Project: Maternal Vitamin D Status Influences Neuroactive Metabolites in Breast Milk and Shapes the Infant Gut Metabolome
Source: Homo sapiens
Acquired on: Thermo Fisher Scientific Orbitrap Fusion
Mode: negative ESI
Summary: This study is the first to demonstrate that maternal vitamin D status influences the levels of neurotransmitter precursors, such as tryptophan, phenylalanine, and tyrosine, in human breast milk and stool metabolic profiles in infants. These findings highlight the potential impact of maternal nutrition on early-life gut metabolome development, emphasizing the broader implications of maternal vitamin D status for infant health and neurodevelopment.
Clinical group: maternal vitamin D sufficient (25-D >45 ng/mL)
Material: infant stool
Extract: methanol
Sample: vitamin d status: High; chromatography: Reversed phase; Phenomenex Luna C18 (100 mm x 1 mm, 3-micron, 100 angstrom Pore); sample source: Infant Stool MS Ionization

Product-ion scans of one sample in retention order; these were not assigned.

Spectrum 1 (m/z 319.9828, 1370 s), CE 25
59.0135  1 / 96.8588  1 / 118.9923  34 / 132.8669  1 / 141.0559  2 / 168.9893  81 / 169.9927  5 / 202.0788  100 / 202.1010  11 / 202.1074  4 / 202.1143  4 / 202.8882  2 / 214.7860  1 / 234.8677  1 / 257.2275  2 / 301.2173  2 / 319.9828  8

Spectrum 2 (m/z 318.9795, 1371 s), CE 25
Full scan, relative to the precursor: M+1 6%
118.9923  41 / 168.9893  100 / 169.9931  2 / 202.0788  61 / 202.1008  6 / 202.1080  3 / 202.8888  2 / 301.2176  2 / 318.9798  63

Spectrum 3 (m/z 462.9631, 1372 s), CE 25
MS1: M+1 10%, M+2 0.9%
168.9893  11 / 201.0712  1 / 202.0788  100 / 202.1012  11 / 202.1074  5 / 202.1259  2 / 202.8892  3 / 218.9864  9 / 268.9839  2 / 418.9740  12 / 419.9781  1

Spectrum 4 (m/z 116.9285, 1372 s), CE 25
72.0705  1 / 73.0291  13 / 99.9255  47 / 100.9257  1 / 116.9282  100

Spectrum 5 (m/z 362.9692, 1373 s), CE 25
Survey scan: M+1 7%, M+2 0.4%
118.9924  17 / 168.9893  55 / 169.9927  1 / 174.1424  1 / 202.0387  3 / 202.0788  100 / 202.1010  11 / 202.1079  5 / 202.1135  4 / 202.8869  2 / 255.1413  1 / 263.8634  1 / 296.3466  1 / 300.3220  1 / 314.8237  1 / 318.9798  44 / 319.9831  3 / 362.9682  1

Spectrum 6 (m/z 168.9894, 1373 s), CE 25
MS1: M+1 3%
53.3563  2 / 53.5573  3 / 55.1595  2 / 57.7166  2 / 62.7030  2 / 65.4068  3 / 75.2045  3 / 76.2286  3 / 82.1372  3 / 97.7790  3 / 115.8009  3 / 131.7389  3 / 134.5414  3 / 140.4314  3 / 168.9893  100

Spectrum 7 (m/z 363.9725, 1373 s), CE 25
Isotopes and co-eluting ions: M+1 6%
65.9209  1 / 118.9924  15 / 146.1923  1 / 150.9222  1 / 150.9380  2 / 168.9894  37 / 188.0724  1 / 202.0788  100 / 202.1011  10 / 202.1138  3 / 202.8865  2 / 234.8219  1 / 249.1401  1 / 318.9797  29 / 319.9821  2

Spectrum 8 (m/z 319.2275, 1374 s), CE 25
118.9923  42 / 141.0558  1 / 168.9893  100 / 169.9927  3 / 202.0788  58 / 202.1011  6 / 202.1138  2 / 301.2178  2 / 319.2280  5

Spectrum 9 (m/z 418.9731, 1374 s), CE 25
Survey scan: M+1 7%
158.0788  1 / 168.9894  6 / 201.0708  2 / 202.0501  9 / 202.0788  100 / 202.1011  10 / 202.1142  4 / 202.1260  1 / 202.8879  3 / 218.9866  6 / 341.7274  1 / 418.9741  6

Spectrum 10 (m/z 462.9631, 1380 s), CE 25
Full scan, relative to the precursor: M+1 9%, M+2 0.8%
168.9893  7 / 192.9748  1 / 201.0708  1 / 202.0385  2 / 202.0432  3 / 202.0505  6 / 202.0788  100 / 202.1012  10 / 202.1079  5 / 202.1128  2 / 202.8884  2 / 218.9864  4 / 268.9829  1 / 298.1133  1 / 360.9860  1 / 418.9741  5

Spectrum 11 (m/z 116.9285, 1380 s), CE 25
65.0228  1 / 73.0291  12 / 83.0199  1 / 99.9255  49 / 100.9256  9 / 116.9282  100

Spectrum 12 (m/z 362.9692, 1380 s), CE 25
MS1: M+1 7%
118.9924  19 / 136.0765  1 / 168.9894  54 / 169.9936  2 / 201.0708  2 / 202.0500  9 / 202.0788  100 / 202.1010  9 / 202.1076  3 / 202.1138  4 / 202.8881  2 / 293.8835  1 / 318.9796  38 / 319.9821  2 / 358.7476  1

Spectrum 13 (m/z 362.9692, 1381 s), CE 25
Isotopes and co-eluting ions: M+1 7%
118.9924  17 / 133.9060  1 / 141.8951  1 / 168.9893  40 / 169.9929  2 / 196.8124  1 / 202.0501  7 / 202.0788  100 / 202.1010  12 / 202.1075  5 / 202.1137  5 / 202.1996  1 / 202.8868  3 / 318.9578  1 / 318.9798  45 / 319.9829  5

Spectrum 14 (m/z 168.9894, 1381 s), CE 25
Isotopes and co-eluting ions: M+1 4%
55.4060  3 / 129.4657  3 / 140.4547  4 / 150.4454  3 / 168.9893  100

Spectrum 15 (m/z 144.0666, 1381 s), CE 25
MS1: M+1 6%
100.9333  73 / 116.9595  31 / 144.0665  100

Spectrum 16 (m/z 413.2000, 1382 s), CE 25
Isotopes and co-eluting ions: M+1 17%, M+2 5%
96.9597  2 / 191.0850  1 / 202.0384  3 / 202.0788  100 / 202.1012  9 / 202.1073  5 / 202.1135  3 / 202.8875  4 / 214.8614  1 / 413.2016  3

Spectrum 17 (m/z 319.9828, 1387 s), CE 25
59.0465  1 / 78.0447  1 / 118.9923  37 / 167.1077  17 / 168.1113  2 / 168.9893  85 / 169.9927  4 / 202.0788  100 / 202.1013  11 / 202.1074  7 / 202.1200  2 / 202.8875  3 / 229.9028  1 / 319.9830  12

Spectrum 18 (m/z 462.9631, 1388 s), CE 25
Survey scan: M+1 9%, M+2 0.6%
118.9923  2 / 136.8900  1 / 168.9893  16 / 196.9848  1 / 201.0710  2 / 202.0388  2 / 202.0432  4 / 202.0788  100 / 202.1012  10 / 202.1074  4 / 202.1128  2 / 202.8879  2 / 218.9862  14 / 268.9835  3 / 387.3067  1 / 418.9741  20 / 419.0041  1 / 419.9785  2

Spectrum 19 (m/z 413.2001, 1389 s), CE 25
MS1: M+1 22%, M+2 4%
76.0988  1 / 85.8905  1 / 96.9597  4 / 115.1074  1 / 202.0788  100 / 202.1013  11 / 202.1074  4 / 202.1129  2 / 202.8876  3 / 214.0494  1 / 413.2011  21

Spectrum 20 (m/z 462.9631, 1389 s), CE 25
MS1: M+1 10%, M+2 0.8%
150.9340  1 / 150.9398  2 / 168.9893  7 / 201.9686  1 / 202.0435  6 / 202.0788  100 / 202.1011  10 / 202.1078  5 / 202.8889  3 / 218.9862  7 / 268.9832  2 / 322.6927  1 / 418.9739  8 / 419.9771  2 / 442.0466  1

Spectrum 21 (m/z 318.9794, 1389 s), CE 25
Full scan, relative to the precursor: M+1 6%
118.9924  42 / 167.1077  9 / 168.9893  100 / 169.9925  2 / 202.0382  2 / 202.0788  69 / 202.1012  8 / 202.1074  4 / 202.1262  1 / 202.8877  1 / 318.9797  72

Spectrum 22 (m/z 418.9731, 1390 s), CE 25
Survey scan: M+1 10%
140.8999  1 / 150.9072  1 / 150.9149  1 / 150.9391  2 / 168.9893  7 / 201.0710  1 / 202.0788  100 / 202.1012  10 / 202.1075  4 / 202.1261  1 / 202.8863  2 / 208.9140  1 / 218.9861  9 / 268.9836  2 / 347.3801  1 / 393.4214  1 / 418.9743  9

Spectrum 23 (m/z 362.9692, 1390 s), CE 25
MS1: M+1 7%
118.9923  22 / 134.8364  1 / 168.9893  57 / 169.9925  1 / 175.0631  1 / 202.0501  8 / 202.0788  100 / 202.1011  12 / 202.1080  4 / 202.1136  5 / 202.8890  2 / 227.2073  1 / 250.9319  1 / 318.9797  47 / 319.0012  1 / 319.9833  2

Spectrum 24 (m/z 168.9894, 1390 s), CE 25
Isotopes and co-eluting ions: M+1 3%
62.9177  2 / 87.0925  2 / 150.9385  6 / 165.9323  2 / 168.9893  100

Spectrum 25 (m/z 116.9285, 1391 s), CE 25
73.0290  11 / 80.8687  1 / 99.9255  49 / 116.9282  100

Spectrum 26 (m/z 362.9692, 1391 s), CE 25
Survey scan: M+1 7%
102.1100  1 / 118.9923  13 / 122.8366  1 / 152.8927  1 / 168.9893  49 / 169.9935  2 / 201.0709  2 / 202.0788  100 / 202.1011  11 / 202.1075  5 / 202.1134  4 / 202.8876  5 / 318.9798  34 / 319.9828  3

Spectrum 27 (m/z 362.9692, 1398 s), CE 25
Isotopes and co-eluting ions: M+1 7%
118.9923  19 / 168.9893  55 / 202.0500  8 / 202.0788  100 / 202.1013  12 / 202.1075  5 / 202.1135  4 / 202.8877  3 / 219.1360  1 / 318.9798  59 / 319.9829  3

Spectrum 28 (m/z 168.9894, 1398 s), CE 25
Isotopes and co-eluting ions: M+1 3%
51.4752  2 / 67.7160  2 / 71.7662  3 / 75.5747  3 / 77.8427  3 / 113.7517  3 / 117.3263  3 / 121.9379  3 / 129.5502  3 / 162.2193  3 / 168.9893  100

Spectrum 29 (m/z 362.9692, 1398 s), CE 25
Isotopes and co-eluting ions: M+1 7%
67.9749  1 / 118.9923  13 / 150.9138  1 / 150.9381  2 / 155.1214  1 / 167.1144  1 / 168.9893  38 / 169.9927  2 / 202.0788  100 / 202.1012  11 / 202.1074  5 / 202.1136  5 / 202.8878  5 / 318.9798  30 / 319.9830  3 / 352.7374  1

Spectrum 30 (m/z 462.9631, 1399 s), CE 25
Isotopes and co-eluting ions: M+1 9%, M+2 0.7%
118.9923  1 / 168.9893  19 / 196.9846  2 / 201.0706  1 / 202.0502  8 / 202.0788  100 / 202.1011  10 / 202.1079  4 / 202.1136  4 / 202.8851  2 / 218.9863  20 / 268.9835  4 / 281.8847  1 / 418.9742  28 / 419.9751  2

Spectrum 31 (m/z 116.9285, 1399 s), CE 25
65.0097  1 / 71.1017  1 / 73.0291  10 / 76.9607  1 / 99.0085  1 / 99.9255  51 / 116.9282  100

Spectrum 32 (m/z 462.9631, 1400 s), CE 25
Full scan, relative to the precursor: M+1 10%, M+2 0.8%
118.9924  1 / 168.9894  6 / 201.0712  2 / 202.0436  6 / 202.0504  6 / 202.0788  100 / 202.1010  10 / 202.1075  4 / 202.8877  3 / 218.9862  6 / 353.7523  1

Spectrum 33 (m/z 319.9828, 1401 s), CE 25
118.9923  43 / 127.0764  3 / 155.0712  9 / 163.1490  4 / 164.1524  2 / 168.9893  100 / 169.9926  5 / 177.9784  1 / 179.1078  3 / 202.0788  99 / 202.1008  10 / 202.1075  6 / 257.2278  7 / 263.2009  1 / 277.7490  1 / 301.2175  8 / 302.2213  1 / 319.9829  10

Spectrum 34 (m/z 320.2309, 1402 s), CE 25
118.9924  2 / 119.9952  1 / 155.0714  3 / 163.1490  3 / 168.9893  5 / 169.9929  4 / 179.1077  1 / 202.0389  3 / 202.0430  3 / 202.0788  100 / 202.1011  11 / 202.1075  4 / 202.1134  3 / 202.8872  2 / 257.2274  2 / 258.2303  2 / 301.2171  3 / 320.2310  3

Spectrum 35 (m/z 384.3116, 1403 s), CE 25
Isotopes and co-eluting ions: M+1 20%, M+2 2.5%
201.0704  1 / 202.0788  100 / 202.1009  11 / 202.1074  5 / 202.1136  4 / 202.8889  2 / 283.2644  83 / 284.2677  12

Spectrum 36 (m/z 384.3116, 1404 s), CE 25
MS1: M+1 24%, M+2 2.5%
120.9114  1 / 126.8601  1 / 143.1582  1 / 160.0461  1 / 201.0702  2 / 202.0788  100 / 202.1013  10 / 202.1074  5 / 202.1137  3 / 202.8871  3 / 283.2644  44 / 284.2679  12

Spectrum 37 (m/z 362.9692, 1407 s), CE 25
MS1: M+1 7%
69.8828  1 / 99.0398  1 / 118.9923  17 / 164.9194  1 / 168.9893  53 / 169.9919  1 / 202.0788  100 / 202.1010  12 / 202.1074  4 / 202.1142  5 / 318.9797  47 / 319.0013  2 / 319.9828  3

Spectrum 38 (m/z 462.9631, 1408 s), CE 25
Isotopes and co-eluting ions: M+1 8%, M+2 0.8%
118.9925  1 / 168.9893  19 / 199.0303  1 / 202.0501  9 / 202.0788  100 / 202.1012  10 / 202.1078  4 / 202.1136  4 / 202.8883  3 / 218.9863  19 / 268.9832  4 / 418.9740  21

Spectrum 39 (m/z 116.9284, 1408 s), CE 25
73.0291  11 / 99.0087  1 / 99.9255  56 / 116.9282  100

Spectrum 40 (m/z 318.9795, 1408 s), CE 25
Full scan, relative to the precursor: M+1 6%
118.9923  41 / 119.9955  1 / 168.9893  100 / 202.0788  66 / 202.1007  6 / 202.1074  3 / 202.1149  3 / 257.2274  1 / 318.9798  68

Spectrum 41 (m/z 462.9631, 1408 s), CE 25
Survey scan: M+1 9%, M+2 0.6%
150.9341  1 / 150.9401  2 / 168.9892  9 / 201.0707  1 / 202.0118  2 / 202.0499  8 / 202.0788  100 / 202.1013  12 / 202.1138  3 / 202.1260  1 / 202.8880  2 / 218.9863  7 / 268.9826  2 / 331.7738  1 / 418.9738  6 / 419.9774  1 / 440.9004  1 / 442.0144  1

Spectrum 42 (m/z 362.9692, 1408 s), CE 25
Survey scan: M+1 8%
67.0548  1 / 109.0111  1 / 118.9923  13 / 129.0540  1 / 168.9893  41 / 169.9932  2 / 202.0788  100 / 202.1010  11 / 202.1074  4 / 202.1140  3 / 234.0499  1 / 318.9797  60 / 319.0016  2 / 319.9828  7 / 330.0058  1 / 358.4015  1

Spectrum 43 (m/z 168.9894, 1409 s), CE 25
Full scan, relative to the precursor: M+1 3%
63.9368  3 / 108.9084  3 / 122.0361  2 / 141.8724  3 / 168.9894  100

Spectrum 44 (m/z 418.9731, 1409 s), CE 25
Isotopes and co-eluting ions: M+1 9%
88.0961  1 / 97.1250  1 / 164.0822  1 / 168.9893  10 / 201.9982  2 / 202.0501  8 / 202.0788  100 / 202.1010  10 / 202.8866  2 / 218.9865  9 / 268.9832  1 / 378.4030  1 / 418.9735  2

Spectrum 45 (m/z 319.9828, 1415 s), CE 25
69.0342  3 / 118.9924  41 / 119.9957  2 / 123.0813  2 / 151.1494  2 / 167.0714  2 / 168.9893  84 / 169.9928  4 / 179.1443  2 / 201.9816  1 / 202.0432  6 / 202.0788  100 / 202.1007  10 / 202.1079  6 / 202.1203  2 / 202.8879  2 / 257.2274  2 / 319.9830  6

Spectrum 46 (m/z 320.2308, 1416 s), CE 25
69.0342  2 / 115.0395  1 / 118.9924  2 / 119.9958  1 / 123.0810  2 / 168.9892  5 / 169.9927  5 / 179.1444  1 / 188.0528  1 / 201.0707  2 / 202.0444  4 / 202.0499  6 / 202.0788  100 / 202.1010  9 / 202.1140  3 / 211.9718  1 / 257.2271  2 / 320.2310  5

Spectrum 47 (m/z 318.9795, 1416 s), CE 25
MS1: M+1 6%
69.0343  2 / 115.0399  1 / 118.9923  38 / 123.0812  1 / 167.0711  2 / 168.9893  100 / 169.9931  1 / 179.1445  1 / 202.0788  56 / 202.1013  7 / 202.1073  3 / 202.1137  2 / 202.8886  1 / 257.2273  2 / 301.2181  1 / 318.9798  82

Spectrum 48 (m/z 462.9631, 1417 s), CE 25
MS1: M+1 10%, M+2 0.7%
168.9894  8 / 169.9931  1 / 201.0706  1 / 202.0788  100 / 202.1013  11 / 202.1073  3 / 202.1140  2 / 202.1203  2 / 202.8876  2 / 204.8083  1 / 218.9863  8 / 264.8315  1 / 268.9835  2 / 348.7567  1 / 403.6683  1 / 418.9738  8 / 419.9772  3 / 453.9258  1

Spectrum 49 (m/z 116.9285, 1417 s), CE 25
52.0160  1 / 73.0291  9 / 90.0347  1 / 95.1304  1 / 99.0085  1 / 99.9255  55 / 116.9282  100

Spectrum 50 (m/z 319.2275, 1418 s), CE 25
59.0135  2 / 69.0342  2 / 115.0398  3 / 118.9923  47 / 168.9893  100 / 169.9936  2 / 201.0712  1 / 202.0436  4 / 202.0788  67 / 202.1010  7 / 202.1075  4 / 202.1195  2 / 202.8860  2 / 203.1808  1 / 257.2274  2 / 301.2173  3 / 319.2277  8

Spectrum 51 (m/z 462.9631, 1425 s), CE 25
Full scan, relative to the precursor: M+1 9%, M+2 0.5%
85.0874  1 / 157.0233  1 / 168.9893  20 / 196.9845  2 / 202.0435  6 / 202.0788  100 / 202.1009  8 / 202.1078  5 / 202.1200  2 / 202.1970  1 / 202.8883  3 / 218.9862  20 / 268.9833  4 / 325.1636  1 / 418.9740  25 / 419.9773  2

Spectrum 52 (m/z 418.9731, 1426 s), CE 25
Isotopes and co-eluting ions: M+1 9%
168.9894  9 / 201.0709  1 / 202.0443  5 / 202.0500  7 / 202.0788  100 / 202.1011  10 / 202.1075  5 / 202.1199  2 / 202.8851  1 / 218.9863  5 / 238.7314  1 / 268.9821  1 / 418.9742  9

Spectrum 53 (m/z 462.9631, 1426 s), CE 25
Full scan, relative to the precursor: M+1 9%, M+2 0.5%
150.9178  1 / 150.9339  1 / 150.9411  1 / 168.9893  10 / 201.0703  2 / 202.0444  4 / 202.0502  9 / 202.0788  100 / 202.1009  8 / 202.1075  4 / 202.1142  2 / 202.1193  2 / 202.8880  2 / 218.9865  6 / 268.9837  2 / 418.9740  7 / 419.9770  3

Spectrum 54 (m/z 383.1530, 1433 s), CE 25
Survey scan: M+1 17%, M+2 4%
96.9598  5 / 147.1793  1 / 202.0433  6 / 202.0788  100 / 202.1012  10 / 202.1078  5 / 202.8888  1 / 263.9422  1 / 383.1537  18

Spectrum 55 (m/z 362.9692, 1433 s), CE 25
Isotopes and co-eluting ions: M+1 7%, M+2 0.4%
100.0869  1 / 118.9923  10 / 135.0171  1 / 150.9398  2 / 168.9893  33 / 169.9930  1 / 201.0712  2 / 202.0788  100 / 202.1011  10 / 202.1075  5 / 202.8890  1 / 274.1492  1 / 318.9800  28 / 319.9829  3

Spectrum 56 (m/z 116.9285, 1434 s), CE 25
73.0290  10 / 92.9331  1 / 99.9255  63 / 116.9282  100

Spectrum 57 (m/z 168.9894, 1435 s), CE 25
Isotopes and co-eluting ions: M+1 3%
65.8065  3 / 67.9327  3 / 80.2834  3 / 92.3635  4 / 94.7230  3 / 137.7673  3 / 168.9893  100

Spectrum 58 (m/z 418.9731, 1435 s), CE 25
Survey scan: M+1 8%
118.9923  1 / 150.9343  2 / 150.9404  1 / 168.9893  10 / 202.0440  7 / 202.0501  5 / 202.0788  100 / 202.1008  9 / 202.1077  5 / 202.1143  1 / 202.1189  2 / 202.8876  3 / 218.9864  8 / 268.9845  1 / 384.3067  1 / 418.9737  2

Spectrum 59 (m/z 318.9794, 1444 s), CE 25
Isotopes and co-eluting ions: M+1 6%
118.9923  42 / 168.9893  100 / 169.9929  2 / 202.0387  2 / 202.0430  1 / 202.0788  67 / 202.0960  8 / 202.1010  7 / 202.1075  3 / 202.1136  2 / 202.8876  2 / 318.9798  76

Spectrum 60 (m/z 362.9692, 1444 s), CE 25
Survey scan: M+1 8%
118.9923  14 / 128.9290  1 / 168.9893  40 / 169.9928  3 / 201.0708  1 / 202.0257  2 / 202.0384  3 / 202.0788  100 / 202.1010  11 / 202.1075  4 / 202.1129  2 / 202.8876  4 / 294.9464  1 / 318.9798  47 / 319.0015  1 / 319.9308  1 / 319.9830  4 / 321.7162  1

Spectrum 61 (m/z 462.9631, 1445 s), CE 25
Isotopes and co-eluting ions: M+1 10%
159.8763  1 / 168.9893  11 / 202.0382  3 / 202.0788  100 / 202.1012  11 / 202.1074  5 / 202.8886  1 / 218.9863  10 / 219.9896  1 / 225.9124  2 / 255.1675  1 / 268.9835  1 / 321.9684  1 / 418.9738  5 / 419.9787  1

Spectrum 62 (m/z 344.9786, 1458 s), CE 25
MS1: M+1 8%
163.0707  1 / 201.0703  1 / 202.0500  8 / 202.0788  100 / 202.1011  11 / 202.1074  4 / 202.1135  4 / 202.8863  3 / 280.9831  2

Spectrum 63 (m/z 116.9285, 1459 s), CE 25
51.0821  1 / 70.0440  1 / 73.0291  8 / 83.9909  1 / 91.1146  1 / 93.0305  1 / 99.0086  1 / 99.9255  50 / 113.8755  1 / 116.9282  100

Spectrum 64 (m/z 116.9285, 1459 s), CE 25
53.0659  1 / 64.0790  1 / 73.0291  10 / 74.0477  1 / 99.9255  51 / 100.9256  12 / 116.9282  100

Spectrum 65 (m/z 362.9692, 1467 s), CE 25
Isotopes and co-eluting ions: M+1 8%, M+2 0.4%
118.9923  14 / 139.0149  1 / 143.0122  1 / 168.9893  56 / 172.8998  1 / 201.0717  2 / 202.0788  100 / 202.1008  10 / 202.1076  5 / 202.8882  3 / 318.9797  52 / 319.9835  3

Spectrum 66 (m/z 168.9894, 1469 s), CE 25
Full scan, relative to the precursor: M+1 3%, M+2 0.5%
61.9407  3 / 64.0727  3 / 92.0769  3 / 146.1231  3 / 168.9893  100

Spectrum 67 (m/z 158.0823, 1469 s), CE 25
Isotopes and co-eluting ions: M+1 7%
62.3979  17 / 64.3394  15 / 68.3307  16 / 69.7052  18 / 72.1445  16 / 83.9921  15 / 110.6416  20 / 116.6228  17 / 158.0821  100

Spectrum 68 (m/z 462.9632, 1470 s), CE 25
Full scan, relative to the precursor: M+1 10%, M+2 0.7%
70.0275  1 / 118.9925  2 / 168.9893  20 / 191.2475  1 / 196.9840  2 / 202.0384  4 / 202.0415  3 / 202.0788  100 / 202.1011  9 / 202.1075  5 / 202.1134  4 / 202.8891  2 / 218.9863  16 / 268.9837  4 / 328.9268  1 / 362.8039  1 / 418.9744  3

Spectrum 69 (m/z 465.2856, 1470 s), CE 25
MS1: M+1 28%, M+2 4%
71.0134  1 / 75.0084  3 / 85.0292  2 / 98.9899  1 / 113.0241  3 / 150.9387  2 / 202.0502  9 / 202.0788  100 / 202.1011  10 / 202.1075  3 / 202.1136  3 / 465.2870  17

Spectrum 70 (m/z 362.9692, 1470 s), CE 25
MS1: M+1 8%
100.9218  1 / 118.9924  11 / 123.9498  1 / 168.9893  35 / 201.0708  2 / 202.0385  3 / 202.0788  100 / 202.1010  10 / 202.1080  6 / 202.1126  3 / 202.1203  1 / 202.1991  1 / 202.8874  2 / 253.2432  1 / 318.9798  47 / 319.0016  2 / 319.9831  4

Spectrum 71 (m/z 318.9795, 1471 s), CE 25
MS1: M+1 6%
71.0761  1 / 77.9796  1 / 95.1286  1 / 104.1145  1 / 113.1038  1 / 118.9923  36 / 119.9961  2 / 152.2003  1 / 163.0702  1 / 168.9893  100 / 169.9926  5 / 201.0235  1 / 202.0430  4 / 202.0788  95 / 202.1011  10 / 202.1077  6 / 202.8879  3 / 318.9797  76

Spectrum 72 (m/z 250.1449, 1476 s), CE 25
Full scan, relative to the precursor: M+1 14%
109.9810  1 / 201.9630  2 / 202.0788  100 / 202.1007  10 / 202.1079  6 / 202.1201  2 / 250.1451  47

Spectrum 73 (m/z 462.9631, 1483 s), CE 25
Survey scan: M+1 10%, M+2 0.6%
77.9810  1 / 102.9092  1 / 129.9245  1 / 168.9893  8 / 201.0712  3 / 202.0433  5 / 202.0788  100 / 202.1012  11 / 202.1078  5 / 202.1262  1 / 202.8880  3 / 218.9860  7 / 268.9831  2 / 418.9738  11 / 419.9777  3

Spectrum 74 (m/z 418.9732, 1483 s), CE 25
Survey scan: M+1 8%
144.0686  1 / 168.9893  8 / 201.9572  1 / 202.0788  100 / 202.1011  10 / 202.1075  5 / 218.9863  8 / 231.1161  1 / 268.9836  2 / 405.6516  1 / 418.9742  11
